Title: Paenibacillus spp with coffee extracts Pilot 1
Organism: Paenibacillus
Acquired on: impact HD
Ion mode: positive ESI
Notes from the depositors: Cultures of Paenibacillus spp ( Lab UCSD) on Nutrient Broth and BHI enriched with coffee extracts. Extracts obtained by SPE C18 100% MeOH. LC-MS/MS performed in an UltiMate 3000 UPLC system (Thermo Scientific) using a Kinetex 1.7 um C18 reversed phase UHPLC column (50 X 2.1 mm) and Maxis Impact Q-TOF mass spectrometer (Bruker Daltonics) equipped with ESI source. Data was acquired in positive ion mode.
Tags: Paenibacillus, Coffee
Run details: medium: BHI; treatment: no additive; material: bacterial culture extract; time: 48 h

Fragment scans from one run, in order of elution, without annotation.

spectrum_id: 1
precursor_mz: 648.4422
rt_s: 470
mz: [117.0585, 389.2420, 409.2601, 447.2892, 608.4204, 609.4285, 628.0886, 628.4178, 628.7587, 629.0932, 629.4279, 629.7653, 630.0986, 646.7701, 648.4413]
intensity: [1, 1, 1, 1, 2, 1, 1, 1, 12, 11, 6, 3, 1, 1, 100]

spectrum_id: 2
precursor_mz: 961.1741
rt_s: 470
mz: [233.1581, 828.2224, 828.5590, 835.5841, 836.0786, 836.5842, 837.0844, 862.5749, 862.9175, 876.9363, 877.2590, 877.5974, 877.9313, 896.6113, 896.9473, 906.6126, 910.9474, 911.2874, 911.6161, 911.9440, 924.1359, 924.6353, 930.6434, 931.1487, 931.6522, 932.1546, 932.6537, 933.1555, 933.6542, 940.3092, 940.6329, 940.9654, 941.3074, 958.6505, 959.6600, 961.1739]
intensity: [1, 1, 1, 3, 3, 1, 1, 1, 1, 1, 3, 2, 1, 1, 1, 1, 1, 1, 1, 1, 1, 1, 1, 2, 20, 19, 7, 3, 1, 1, 2, 1, 1, 1, 15, 100]

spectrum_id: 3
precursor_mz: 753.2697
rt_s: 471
mz: [473.9731, 474.3105, 496.3244, 554.3696, 583.3891, 612.9080, 648.0967, 648.4366, 685.4373, 686.4443, 692.4678, 696.8024, 706.8043, 711.2212, 711.4760, 714.7222, 726.8301, 727.1682, 730.8348, 731.1608, 731.4980, 736.4812, 736.7352, 736.9895, 737.2407, 737.4922, 749.8389, 750.1687, 750.5025, 750.8364, 750.9946, 751.1737, 751.2477, 751.4944, 751.7539, 753.2695]
intensity: [2, 2, 2, 2, 2, 2, 3, 3, 5, 5, 3, 2, 2, 3, 2, 2, 2, 2, 4, 4, 2, 3, 5, 5, 3, 3, 3, 10, 12, 10, 4, 6, 9, 11, 4, 100]

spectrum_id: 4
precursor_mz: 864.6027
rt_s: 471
mz: [157.0940, 779.5339, 779.8664, 780.5610, 781.5708, 783.5440, 783.8829, 784.5507, 803.2321, 809.2144, 813.5536, 813.8890, 814.2225, 829.5787, 830.0784, 835.5797, 836.0817, 836.5845, 837.0881, 842.9019, 843.2359, 843.5724, 843.9081, 844.2347, 847.5780, 847.9073, 848.2368, 848.5858, 861.5895, 861.9243, 862.2523, 862.5867, 862.8430, 862.9192, 863.0913, 864.6019]
intensity: [1, 1, 1, 6, 3, 2, 1, 2, 1, 2, 2, 3, 2, 1, 2, 45, 30, 10, 3, 6, 10, 8, 3, 1, 2, 1, 1, 2, 1, 2, 23, 34, 2, 27, 3, 100]

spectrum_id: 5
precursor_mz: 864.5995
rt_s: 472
mz: [157.0955, 753.2691, 779.8641, 780.5616, 781.5646, 783.5411, 783.8754, 803.2224, 803.5491, 809.2171, 809.5385, 813.5499, 813.8887, 814.2216, 824.5529, 829.5806, 830.0734, 835.5789, 836.0803, 836.5818, 837.0832, 842.9056, 843.2355, 843.5718, 843.9015, 844.2377, 847.5770, 847.9058, 848.5746, 861.5851, 861.9230, 862.2504, 862.5844, 862.8442, 862.9189, 864.6011]
intensity: [2, 1, 1, 5, 2, 1, 1, 2, 1, 1, 1, 2, 2, 2, 1, 2, 1, 32, 24, 9, 2, 5, 5, 4, 2, 1, 1, 2, 1, 1, 1, 24, 31, 2, 24, 100]

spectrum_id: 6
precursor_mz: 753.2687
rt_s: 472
mz: [467.3036, 525.8474, 583.3889, 648.1046, 648.4398, 648.7743, 685.4383, 686.4382, 697.1448, 699.4770, 699.9775, 711.4713, 726.4906, 726.8217, 730.8290, 731.1639, 731.4973, 736.4856, 736.7425, 736.9863, 737.2387, 737.4949, 749.8325, 750.1668, 750.5004, 750.8384, 750.9950, 751.1702, 751.2478, 751.4975, 751.7543, 753.2684]
intensity: [2, 2, 2, 3, 3, 3, 7, 3, 2, 2, 2, 3, 2, 2, 5, 5, 4, 3, 5, 4, 4, 3, 2, 10, 14, 10, 5, 7, 8, 12, 8, 100]

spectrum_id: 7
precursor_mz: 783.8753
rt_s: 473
mz: [524.3166, 538.3336, 648.4384, 726.4896, 726.8230, 731.1652, 731.4943, 753.0152, 753.2650, 753.5181, 755.8433, 760.1822, 760.5159, 760.8461, 764.1874, 764.5268, 764.8441, 765.1911, 765.5143, 767.5256, 767.7789, 768.0302, 768.2818, 768.5303, 769.0300, 779.8613, 780.1944, 780.2725, 780.5577, 780.8668, 781.1937, 781.5651, 781.7718, 782.0394, 782.2884, 783.8732]
intensity: [7, 3, 4, 2, 3, 3, 2, 5, 7, 7, 2, 5, 5, 4, 3, 4, 3, 4, 3, 17, 28, 25, 13, 9, 2, 13, 32, 4, 59, 10, 4, 34, 4, 21, 35, 100]

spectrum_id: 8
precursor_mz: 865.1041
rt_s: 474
mz: [157.0947, 648.1068, 780.5690, 781.5630, 783.8710, 784.2028, 809.2198, 813.5535, 813.8884, 814.2289, 814.5541, 829.5662, 830.0745, 835.5809, 836.0828, 836.5837, 837.0865, 842.9019, 843.2390, 843.5726, 843.9085, 847.5715, 847.9120, 848.5768, 848.8406, 861.5854, 861.9229, 862.2527, 862.5845, 862.8344, 862.9202, 863.1080, 863.2526, 863.3364, 863.5900, 865.1036]
intensity: [2, 1, 3, 2, 1, 1, 1, 3, 3, 2, 1, 1, 1, 25, 16, 8, 2, 2, 3, 2, 1, 1, 2, 1, 1, 1, 2, 21, 31, 1, 25, 1, 14, 1, 9, 100]

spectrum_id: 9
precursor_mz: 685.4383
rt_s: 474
mz: [104.9584, 172.9572, 176.0406, 186.9717, 214.9463, 228.9644, 519.2570, 520.2614, 628.7570, 629.0910, 629.4291, 638.0834, 647.4283, 648.1059, 648.4484, 648.7833, 662.1082, 662.4420, 662.7795, 663.1158, 663.4468, 663.7906, 664.1091, 666.7843, 667.1194, 667.4548, 667.7894, 668.1186, 668.4546, 681.7903, 682.1291, 682.4649, 682.7991, 683.1330, 683.4649, 685.4376]
intensity: [1, 1, 1, 1, 1, 1, 1, 1, 2, 2, 1, 1, 1, 2, 2, 1, 1, 2, 5, 6, 4, 2, 1, 3, 2, 7, 4, 4, 1, 2, 11, 13, 9, 4, 2, 100]

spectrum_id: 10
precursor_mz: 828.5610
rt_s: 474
mz: [157.0952, 648.1060, 767.5297, 767.7825, 768.0284, 774.8635, 779.5359, 779.8672, 780.1957, 780.5328, 782.2844, 782.5350, 782.7925, 783.5385, 783.8743, 784.2105, 784.5398, 787.7709, 788.0239, 789.7932, 790.0362, 802.8891, 803.2206, 803.5562, 803.8889, 804.2118, 804.5468, 808.8771, 809.2137, 809.5454, 824.9061, 826.0669, 826.3165, 826.5700, 826.8188, 828.5617]
intensity: [3, 3, 4, 5, 3, 3, 4, 9, 6, 4, 3, 4, 3, 9, 8, 5, 4, 3, 3, 4, 3, 13, 13, 11, 5, 4, 4, 4, 4, 4, 3, 5, 12, 13, 9, 100]

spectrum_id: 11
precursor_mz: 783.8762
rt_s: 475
mz: [524.3217, 648.1040, 726.1534, 726.4916, 731.1581, 753.0215, 753.2670, 753.5155, 753.7685, 760.1842, 760.5186, 760.8420, 764.2809, 764.5212, 764.8561, 765.1899, 765.5158, 767.5278, 767.7797, 768.0298, 768.2796, 768.5298, 768.7797, 779.8630, 780.0275, 780.1968, 780.2859, 780.5538, 780.8665, 781.2048, 781.5618, 781.7487, 781.7838, 782.0394, 782.2897, 783.8751]
intensity: [4, 3, 2, 3, 3, 5, 8, 5, 4, 5, 4, 2, 2, 2, 3, 6, 2, 17, 24, 26, 16, 7, 4, 12, 3, 38, 2, 33, 10, 5, 18, 3, 3, 20, 34, 100]

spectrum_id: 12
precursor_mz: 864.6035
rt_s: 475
mz: [157.0945, 215.1430, 767.7819, 779.5282, 779.8662, 780.5632, 781.5666, 783.5409, 783.8766, 784.2107, 802.8933, 803.2244, 803.5591, 804.5437, 813.5524, 813.8879, 814.2155, 814.5547, 835.5833, 836.0809, 836.5862, 842.9028, 843.2347, 843.5719, 843.9083, 847.5805, 847.9079, 848.5789, 861.5869, 861.9279, 862.2524, 862.5867, 862.8413, 862.9200, 863.0947, 864.6020]
intensity: [2, 1, 1, 1, 1, 2, 1, 1, 1, 1, 1, 1, 1, 1, 2, 2, 2, 1, 9, 7, 3, 1, 2, 2, 1, 1, 1, 1, 1, 1, 21, 29, 2, 22, 2, 100]

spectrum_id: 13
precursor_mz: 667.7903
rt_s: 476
mz: [117.0580, 175.1095, 214.9464, 228.9658, 409.2579, 519.2578, 520.2609, 643.0980, 647.4356, 647.7671, 648.1065, 648.4415, 648.7756, 649.1116, 649.4479, 664.1196, 664.4468, 665.3575, 666.1070, 667.7892]
intensity: [1, 1, 1, 1, 1, 3, 1, 1, 5, 6, 70, 60, 36, 15, 5, 1, 2, 1, 1, 100]

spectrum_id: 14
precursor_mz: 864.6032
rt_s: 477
mz: [157.0956, 780.5573, 783.5425, 783.8706, 784.2094, 802.8890, 803.2168, 803.5540, 804.5482, 813.5565, 813.8870, 814.2239, 814.5558, 826.3222, 830.0735, 835.5809, 836.0855, 836.5809, 842.8998, 843.2386, 843.5724, 843.9078, 847.5770, 847.9035, 848.2433, 848.3312, 852.0889, 861.5822, 861.9240, 862.2519, 862.5869, 862.8364, 862.9189, 863.0281, 863.0963, 864.6024]
intensity: [1, 1, 1, 1, 1, 1, 1, 1, 1, 2, 2, 2, 1, 1, 1, 4, 2, 1, 1, 1, 1, 1, 1, 1, 1, 1, 1, 1, 1, 16, 24, 1, 20, 1, 1, 100]

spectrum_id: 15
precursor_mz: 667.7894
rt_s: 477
mz: [117.0590, 172.9552, 186.9712, 226.9318, 233.1548, 389.2397, 409.2589, 447.2875, 519.2582, 647.4325, 647.7698, 648.1068, 648.1886, 648.4412, 648.7744, 649.1116, 649.4470, 649.7879, 664.1223, 664.4346, 665.3549, 665.4573, 666.1038, 667.7891]
intensity: [1, 1, 1, 1, 1, 1, 1, 1, 2, 4, 4, 56, 1, 59, 31, 12, 4, 1, 1, 1, 1, 1, 1, 100]

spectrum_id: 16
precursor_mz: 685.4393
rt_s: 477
mz: [104.9578, 172.9547, 186.9721, 519.2637, 629.4348, 648.1091, 648.4431, 648.7767, 662.1121, 662.4369, 662.7798, 663.1155, 663.4551, 663.7794, 664.1124, 666.7800, 667.1154, 667.4532, 667.7876, 668.1191, 668.4535, 681.4701, 681.7904, 682.1329, 682.2305, 682.4639, 682.6288, 682.7997, 683.1317, 683.4629, 685.4377]
intensity: [1, 1, 1, 1, 1, 2, 1, 1, 1, 1, 5, 5, 2, 1, 1, 4, 2, 14, 10, 6, 2, 1, 2, 14, 1, 21, 1, 11, 6, 2, 100]

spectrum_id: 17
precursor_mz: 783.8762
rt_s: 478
mz: [648.1037, 648.4410, 726.1612, 726.4893, 730.8350, 731.1617, 731.4960, 753.0209, 753.2645, 753.5189, 753.7745, 760.1838, 760.5137, 764.8516, 765.1873, 765.5169, 766.0150, 767.5286, 767.7819, 768.0314, 768.2838, 768.5345, 768.7897, 779.5284, 779.8618, 780.1973, 780.5451, 780.8694, 781.2009, 781.5044, 781.5674, 781.7329, 781.7859, 782.0408, 782.2921, 783.8767]
intensity: [4, 4, 2, 3, 3, 3, 2, 3, 7, 5, 4, 5, 4, 4, 5, 4, 3, 14, 27, 26, 16, 8, 2, 2, 8, 30, 22, 6, 3, 3, 11, 3, 3, 23, 36, 100]

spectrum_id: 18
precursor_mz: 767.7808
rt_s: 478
mz: [438.2801, 648.1079, 648.4426, 685.4362, 711.4834, 711.8202, 712.1503, 725.7411, 725.9791, 728.4901, 745.5024, 745.8444, 746.1779, 750.5115, 750.9985, 751.2446, 751.4993, 751.7559, 753.0157, 753.2715, 753.5198, 753.7702, 754.0239, 764.1992, 764.2788, 764.5243, 764.7831, 764.8531, 765.0160, 765.1880, 765.5209, 765.7607, 765.8568, 766.0118, 766.1923, 767.7798]
intensity: [3, 5, 6, 5, 3, 3, 3, 4, 4, 3, 6, 5, 4, 4, 4, 7, 6, 4, 27, 43, 39, 19, 9, 5, 7, 14, 4, 39, 4, 48, 35, 9, 23, 7, 9, 100]

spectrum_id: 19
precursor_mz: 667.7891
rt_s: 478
mz: [117.0597, 175.1101, 186.0982, 389.2381, 447.2837, 505.3292, 519.2585, 643.0909, 647.4352, 647.7686, 648.1060, 648.4415, 648.7750, 649.1101, 649.4437, 649.7747, 665.3575, 666.1064, 667.7881]
intensity: [1, 1, 1, 1, 1, 1, 2, 1, 2, 2, 43, 41, 21, 9, 4, 1, 1, 1, 100]

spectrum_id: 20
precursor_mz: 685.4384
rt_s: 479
mz: [104.9589, 172.9545, 254.9654, 519.2521, 648.1094, 648.4371, 648.7745, 662.1079, 662.4450, 662.7845, 663.1171, 663.4501, 663.7809, 666.7790, 667.1134, 667.1931, 667.4520, 667.7881, 668.1225, 668.4647, 681.7897, 682.1265, 682.2341, 682.4629, 682.7959, 683.0582, 683.1332, 683.4593, 683.7957, 685.4362]
intensity: [1, 1, 1, 1, 3, 2, 1, 2, 2, 4, 3, 2, 1, 3, 4, 1, 19, 15, 8, 2, 2, 20, 1, 25, 14, 1, 7, 2, 1, 100]

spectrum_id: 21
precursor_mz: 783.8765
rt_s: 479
mz: [467.3001, 648.1032, 648.4431, 667.4558, 726.1564, 731.1650, 753.0201, 753.2676, 753.5182, 753.7686, 760.1805, 760.5139, 760.8463, 764.2701, 764.5247, 764.8547, 765.1854, 765.5217, 767.5281, 767.7792, 768.0291, 768.2808, 768.5264, 768.7883, 779.5384, 779.8649, 780.1960, 780.2729, 780.5380, 780.8618, 781.5007, 781.5569, 781.7667, 782.0381, 782.2888, 783.8742]
intensity: [2, 4, 3, 3, 2, 3, 3, 9, 5, 4, 3, 3, 2, 3, 3, 6, 6, 5, 18, 29, 29, 16, 7, 2, 2, 8, 20, 3, 18, 4, 3, 4, 3, 25, 35, 100]

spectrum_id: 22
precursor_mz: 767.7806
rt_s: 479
mz: [102.0955, 648.1047, 648.4437, 667.7886, 685.4382, 711.8158, 725.4791, 725.7330, 725.9818, 745.5081, 745.8381, 746.1720, 750.9897, 751.2443, 751.4972, 751.7479, 753.0220, 753.2684, 753.5230, 753.7700, 754.0215, 754.2755, 764.1849, 764.2820, 764.5258, 764.7779, 764.8511, 765.1855, 765.2620, 765.5197, 765.7622, 765.8554, 766.0109, 766.1833, 766.2577, 767.7788]
intensity: [3, 5, 5, 4, 5, 3, 3, 5, 4, 5, 7, 4, 5, 8, 6, 3, 22, 39, 29, 20, 11, 3, 5, 5, 11, 6, 39, 48, 4, 34, 9, 17, 8, 6, 5, 100]

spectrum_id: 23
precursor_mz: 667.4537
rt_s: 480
mz: [117.0587, 389.2432, 505.3294, 519.2577, 647.4333, 647.7700, 648.1061, 648.4398, 648.7747, 649.1085, 649.4423, 663.7870, 663.9367, 664.1174, 664.1884, 664.4481, 665.3524, 667.4534]
intensity: [1, 1, 1, 1, 1, 1, 28, 29, 16, 6, 2, 1, 1, 1, 1, 1, 1, 100]

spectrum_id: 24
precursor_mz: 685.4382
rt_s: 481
mz: [172.9530, 176.0412, 186.9720, 254.9659, 519.2570, 619.5270, 648.1006, 648.4371, 648.7780, 662.1102, 662.7744, 663.1113, 663.4457, 663.7816, 664.1163, 666.7814, 667.1154, 667.4517, 667.7900, 668.1234, 668.4521, 681.7897, 682.1279, 682.2885, 682.4621, 682.7968, 683.1335, 683.3459, 683.4579, 683.8036, 685.4362]
intensity: [1, 1, 1, 1, 1, 1, 1, 2, 2, 1, 1, 2, 1, 1, 1, 4, 3, 19, 13, 8, 2, 4, 23, 1, 24, 17, 8, 1, 3, 1, 100]

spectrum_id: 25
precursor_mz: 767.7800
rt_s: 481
mz: [525.3459, 648.1081, 648.4349, 648.7786, 667.4620, 667.7885, 668.1230, 685.4395, 711.4803, 725.4791, 745.5051, 745.8350, 746.1755, 750.5107, 751.0037, 751.2509, 751.5004, 751.7437, 753.0171, 753.2692, 753.5184, 753.7659, 754.0199, 764.2743, 764.5223, 764.7737, 764.8499, 765.1854, 765.2587, 765.5190, 765.7595, 765.8525, 766.0099, 766.1878, 766.2564, 767.7782]
intensity: [4, 4, 7, 5, 4, 5, 4, 5, 3, 5, 5, 7, 6, 4, 4, 8, 8, 4, 27, 44, 38, 25, 15, 6, 10, 5, 45, 58, 5, 51, 7, 19, 8, 12, 4, 100]

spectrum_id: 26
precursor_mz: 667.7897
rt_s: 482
mz: [175.1068, 389.2445, 447.2878, 519.2584, 647.4321, 647.7731, 648.1069, 648.4409, 648.7758, 649.1119, 649.4436, 666.1108, 667.7890]
intensity: [1, 1, 1, 1, 1, 1, 22, 21, 11, 4, 2, 1, 100]

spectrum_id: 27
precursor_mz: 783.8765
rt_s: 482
mz: [648.7802, 667.7836, 730.8225, 740.2413, 740.4971, 751.2526, 751.4976, 753.0168, 753.2685, 753.5237, 753.7702, 760.1815, 760.5148, 760.8459, 764.8564, 765.1848, 765.5178, 765.7656, 767.5291, 767.7794, 768.0326, 768.2831, 768.5276, 768.7798, 779.8657, 780.0240, 780.1967, 780.2709, 780.5339, 780.8612, 781.5458, 781.7388, 781.7918, 782.0383, 782.2897, 783.8762]
intensity: [3, 3, 5, 4, 4, 3, 4, 5, 8, 6, 3, 5, 6, 4, 4, 6, 6, 4, 16, 27, 27, 17, 9, 5, 4, 3, 16, 4, 12, 5, 5, 3, 3, 24, 43, 100]

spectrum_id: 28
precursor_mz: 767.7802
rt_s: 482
mz: [648.1021, 648.4457, 667.4579, 667.7863, 670.4550, 685.4366, 686.4426, 711.8207, 729.2349, 745.5039, 745.8378, 746.1676, 750.1761, 750.9978, 751.2479, 751.5014, 751.7575, 753.0184, 753.2690, 753.5208, 753.7668, 754.0243, 754.2737, 764.1879, 764.2709, 764.5196, 764.8519, 765.0224, 765.1885, 765.5185, 765.7614, 765.8550, 766.0080, 766.1870, 766.2654, 767.7805]
intensity: [5, 5, 5, 5, 3, 6, 3, 3, 4, 5, 7, 4, 4, 5, 8, 8, 4, 25, 40, 38, 22, 9, 6, 4, 7, 8, 44, 4, 59, 44, 13, 21, 12, 7, 6, 100]

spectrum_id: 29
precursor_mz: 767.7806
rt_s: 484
mz: [648.1071, 667.4555, 667.7904, 668.1255, 685.4345, 725.9838, 745.5065, 745.8367, 746.1723, 750.1836, 750.5117, 751.0090, 751.2484, 751.4991, 751.7479, 753.0161, 753.2675, 753.5178, 753.7684, 754.0229, 754.2700, 764.1830, 764.2712, 764.5187, 764.7862, 764.8544, 765.0275, 765.1877, 765.2700, 765.5206, 765.7585, 765.8544, 766.0121, 766.1925, 766.2623, 767.7800]
intensity: [4, 6, 6, 4, 5, 3, 4, 8, 4, 3, 5, 4, 9, 9, 6, 25, 46, 36, 25, 10, 5, 4, 9, 12, 5, 38, 4, 48, 4, 42, 9, 22, 17, 10, 5, 100]

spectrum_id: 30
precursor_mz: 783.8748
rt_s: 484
mz: [667.4557, 667.7914, 740.2400, 740.4921, 751.2449, 751.4998, 753.0189, 753.2701, 753.5195, 753.7658, 760.1784, 760.5117, 760.8506, 764.5211, 764.8556, 765.1918, 765.5137, 765.7584, 766.0119, 767.5308, 767.7787, 768.0317, 768.2820, 768.5299, 768.7905, 769.0291, 779.8640, 780.1976, 780.2758, 780.5289, 780.8654, 781.5294, 781.7732, 782.0390, 782.2905, 783.8754]
intensity: [3, 5, 5, 3, 3, 3, 4, 10, 5, 3, 6, 3, 3, 4, 5, 6, 6, 3, 4, 19, 34, 25, 23, 9, 4, 3, 5, 12, 6, 11, 4, 4, 4, 28, 40, 100]

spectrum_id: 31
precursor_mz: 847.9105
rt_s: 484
mz: [667.4577, 667.7867, 685.4391, 753.0158, 753.5148, 767.5327, 767.7764, 782.5316, 783.5416, 783.8804, 784.2111, 784.5482, 789.5339, 789.8649, 790.2024, 798.8719, 799.2125, 799.5497, 802.8849, 803.2186, 803.5567, 804.5560, 805.5421, 819.5583, 822.8997, 823.5551, 823.8989, 828.2266, 828.5594, 828.8954, 829.8173, 830.0746, 844.5828, 844.8307, 847.9086]
intensity: [3, 3, 4, 3, 3, 4, 3, 3, 3, 3, 4, 3, 3, 3, 3, 7, 9, 4, 4, 3, 4, 3, 3, 3, 3, 4, 4, 3, 7, 4, 3, 5, 4, 3, 100]

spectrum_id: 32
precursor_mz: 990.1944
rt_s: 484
mz: [117.0602, 157.0762, 186.1015, 795.5545, 802.8990, 848.2523, 862.9110, 864.6048, 865.1046, 865.6000, 881.5995, 881.9312, 882.2615, 911.2810, 911.6250, 915.6323, 930.2952, 930.6323, 930.9615, 931.2995, 931.6326, 931.9723, 944.9722, 945.2988, 945.6403, 952.6622, 960.6686, 961.1740, 961.6757, 962.1765, 964.3137, 964.6608, 964.9819, 965.3271, 988.6846, 990.1940]
intensity: [1, 1, 1, 1, 1, 1, 1, 2, 1, 1, 1, 1, 1, 1, 1, 2, 4, 5, 5, 3, 2, 1, 2, 2, 1, 1, 13, 14, 5, 3, 1, 2, 1, 1, 13, 100]

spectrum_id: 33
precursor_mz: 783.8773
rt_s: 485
mz: [667.4532, 667.7935, 731.1649, 731.4999, 739.9982, 740.2449, 740.4990, 740.7426, 753.0208, 753.2714, 753.5248, 753.7727, 760.1854, 760.5128, 760.8510, 764.8554, 765.1870, 765.5164, 765.7553, 766.0131, 767.5311, 767.7784, 768.0298, 768.2819, 768.5317, 768.7795, 780.0337, 780.2023, 780.2712, 780.5313, 780.8652, 781.5314, 781.7764, 782.0380, 782.2903, 783.8773]
intensity: [4, 5, 4, 3, 3, 5, 5, 4, 4, 8, 7, 3, 5, 5, 4, 4, 7, 8, 4, 6, 21, 27, 33, 18, 11, 5, 3, 13, 4, 12, 5, 6, 4, 31, 43, 100]

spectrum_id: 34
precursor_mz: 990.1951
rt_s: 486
mz: [175.1077, 186.1012, 215.1233, 864.5967, 865.1063, 865.6020, 881.9359, 882.5928, 894.1378, 896.9487, 897.2599, 911.6340, 915.6429, 916.6390, 930.2929, 930.6337, 930.9665, 931.3031, 931.6478, 931.9685, 945.3181, 945.6475, 945.9755, 952.6599, 953.1546, 959.6700, 960.6750, 961.1805, 961.6827, 962.6790, 964.3240, 964.6528, 964.9967, 965.3198, 988.6865, 990.1957]
intensity: [1, 1, 1, 2, 2, 1, 2, 1, 1, 1, 1, 1, 1, 1, 5, 6, 5, 3, 1, 1, 1, 1, 1, 1, 1, 1, 7, 7, 5, 1, 1, 3, 3, 1, 11, 100]

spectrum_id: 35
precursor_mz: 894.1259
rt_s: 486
mz: [157.0944, 667.4561, 767.7787, 783.8815, 799.2087, 813.8907, 832.8969, 833.2347, 833.5734, 833.8995, 834.2420, 838.2432, 847.5734, 847.9086, 848.2457, 848.3267, 848.5789, 848.9076, 858.5961, 862.5911, 863.2617, 864.6039, 865.1049, 865.6074, 866.1119, 866.9227, 867.2567, 867.5894, 867.9177, 868.2543, 873.8431, 877.5973, 891.5959, 892.2874, 892.5970, 894.1271]
intensity: [2, 2, 1, 1, 1, 1, 5, 7, 5, 3, 1, 1, 5, 6, 5, 1, 3, 2, 1, 2, 1, 23, 20, 7, 3, 1, 2, 4, 3, 3, 1, 1, 1, 1, 2, 100]

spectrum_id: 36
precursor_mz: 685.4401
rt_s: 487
mz: [254.9651, 619.5287, 621.4232, 648.7863, 666.7843, 667.1146, 667.2001, 667.4543, 667.6900, 667.7897, 667.9399, 668.1247, 668.4579, 668.7960, 681.4722, 681.7961, 681.9606, 682.1312, 682.4656, 682.7991, 683.1345, 683.4662, 685.4396]
intensity: [1, 1, 1, 1, 4, 4, 1, 43, 1, 40, 1, 19, 6, 2, 1, 4, 2, 31, 39, 20, 11, 4, 100]

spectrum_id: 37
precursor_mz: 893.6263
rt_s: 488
mz: [157.0945, 206.1201, 215.1457, 784.2092, 799.2194, 813.5502, 813.8975, 832.9027, 833.2388, 833.5731, 833.9083, 834.2403, 834.5749, 837.5684, 838.5664, 847.5744, 847.9161, 848.2505, 848.3364, 848.5824, 852.8273, 862.5890, 864.6031, 865.1039, 865.6089, 866.0954, 866.9213, 867.2604, 867.5948, 867.9274, 868.2645, 868.5925, 889.8477, 891.6051, 891.9395, 893.6262]
intensity: [2, 1, 1, 1, 1, 1, 1, 5, 7, 7, 3, 1, 1, 1, 1, 3, 5, 3, 1, 3, 1, 1, 11, 6, 4, 1, 3, 7, 8, 4, 2, 1, 1, 2, 2, 100]

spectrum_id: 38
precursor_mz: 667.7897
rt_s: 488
mz: [175.1094, 389.2419, 447.2899, 648.1078, 648.4410, 648.7757, 667.7892]
intensity: [1, 1, 1, 2, 2, 1, 100]

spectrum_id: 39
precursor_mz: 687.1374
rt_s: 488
mz: [554.3764, 619.5206, 666.7817, 667.1170, 667.4544, 667.7893, 668.1228, 668.4601, 668.7902, 683.7975, 685.4384, 687.1372]
intensity: [1, 1, 4, 5, 65, 60, 33, 14, 4, 1, 100, 91]

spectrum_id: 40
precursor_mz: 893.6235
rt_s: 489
mz: [99.0463, 157.0968, 215.1419, 667.4552, 667.7886, 668.1223, 686.8033, 809.2152, 818.5638, 830.0638, 832.5626, 832.9047, 833.2347, 833.5695, 833.9058, 834.2288, 834.5767, 847.5720, 847.9099, 848.2451, 848.5822, 849.8117, 852.5807, 853.0870, 853.5773, 864.6010, 865.1020, 865.6038, 866.9234, 867.2615, 867.5900, 867.9236, 868.2574, 868.5912, 891.6039, 893.6239]
intensity: [1, 2, 1, 1, 1, 1, 1, 1, 1, 1, 1, 3, 6, 6, 2, 1, 1, 2, 3, 2, 1, 2, 1, 1, 1, 5, 3, 1, 3, 5, 6, 4, 1, 1, 1, 100]
